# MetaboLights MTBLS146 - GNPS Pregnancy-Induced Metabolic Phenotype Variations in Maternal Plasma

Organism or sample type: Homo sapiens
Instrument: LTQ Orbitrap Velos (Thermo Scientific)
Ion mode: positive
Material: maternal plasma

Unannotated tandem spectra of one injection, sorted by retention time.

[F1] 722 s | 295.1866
strong (>30%): 183.099 232.863 277.264
medium (5-30%): 233.855 249.263 251.053 252.140 263.310 264.164 265.211

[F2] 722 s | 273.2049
strong (>30%): 143.083 161.069
medium (5-30%): 129.161 241.295

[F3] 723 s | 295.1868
strong (>30%): 183.030 232.822 277.266
medium (5-30%): 210.897 234.011 237.246 251.131 259.323 263.324 265.175

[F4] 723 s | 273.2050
strong (>30%): 143.117 161.114
medium (5-30%): 129.126 241.232
weak (<5%): 111.121

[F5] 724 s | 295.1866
strong (>30%): 183.075 232.927 277.319
medium (5-30%): 250.945 252.278 259.207 263.221 264.180 265.154 267.304

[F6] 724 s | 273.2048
strong (>30%): 143.025 161.052
medium (5-30%): 129.108 241.164

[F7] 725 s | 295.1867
strong (>30%): 183.039 232.904 277.244
medium (5-30%): 237.114 238.302 251.115 259.324 265.243 267.093 278.239

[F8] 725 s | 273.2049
strong (>30%): 143.011 161.042
medium (5-30%): 129.041 241.145

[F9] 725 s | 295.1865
strong (>30%): 183.110 232.925 277.293
medium (5-30%): 219.012 233.984 252.311 263.293 264.246 265.252 267.290

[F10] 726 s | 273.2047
strong (>30%): 143.040 161.095
medium (5-30%): 129.115 241.165

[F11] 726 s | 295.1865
strong (>30%): 183.069 232.913 277.249
medium (5-30%): 238.265 251.095 259.257 262.259 263.180 264.185 265.127

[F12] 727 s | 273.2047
strong (>30%): 143.064 161.056
medium (5-30%): 129.162 241.159
weak (<5%): 111.023

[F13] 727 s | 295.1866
strong (>30%): 183.025 232.852 277.252
medium (5-30%): 218.870 223.061 251.245 253.255 263.227 265.153 280.317

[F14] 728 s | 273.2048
strong (>30%): 143.085 161.084
medium (5-30%): 129.035 241.198
weak (<5%): 111.061

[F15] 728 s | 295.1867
strong (>30%): 183.045 232.873 277.308
medium (5-30%): 251.008 263.296 264.273 265.226
weak (<5%): 218.935

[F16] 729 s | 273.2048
strong (>30%): 143.072 161.066
medium (5-30%): 129.058 241.211

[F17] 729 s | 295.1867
strong (>30%): 183.125 232.929 277.325
medium (5-30%): 234.024 245.257 263.232 264.258 265.206 267.226 280.328

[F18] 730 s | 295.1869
strong (>30%): 183.078 232.941
medium (5-30%): 251.063 263.122 265.109 267.156 277.259 280.298
weak (<5%): 264.173 266.043

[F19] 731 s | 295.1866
strong (>30%): 183.042 232.906
medium (5-30%): 251.066 263.283 264.200 265.098
weak (<5%): 234.003 238.202

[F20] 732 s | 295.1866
strong (>30%): 183.050 232.857
medium (5-30%): 233.825 251.022 263.307 265.228 277.293
weak (<5%): 238.226

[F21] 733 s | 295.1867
strong (>30%): 183.049 232.897
medium (5-30%): 233.847 251.027 263.210 264.187 265.003 277.244
weak (<5%): 238.209 267.176

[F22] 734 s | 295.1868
strong (>30%): 183.081 232.895
medium (5-30%): 233.924 251.171 263.236 265.197 267.270 277.291
weak (<5%): 252.241

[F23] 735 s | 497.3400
strong (>30%): 478.735 479.674
weak (<5%): 185.201

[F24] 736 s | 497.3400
strong (>30%): 478.662 479.581
weak (<5%): 185.125

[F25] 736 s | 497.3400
strong (>30%): 478.686 479.441

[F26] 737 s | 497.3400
strong (>30%): 478.541
medium (5-30%): 184.085 479.327

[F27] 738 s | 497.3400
strong (>30%): 184.120 479.426
medium (5-30%): 185.085

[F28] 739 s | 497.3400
strong (>30%): 184.124 479.425
medium (5-30%): 185.087

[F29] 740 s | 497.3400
strong (>30%): 184.091 478.401 479.348
medium (5-30%): 185.060

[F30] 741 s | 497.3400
strong (>30%): 184.094 479.397
medium (5-30%): 185.064
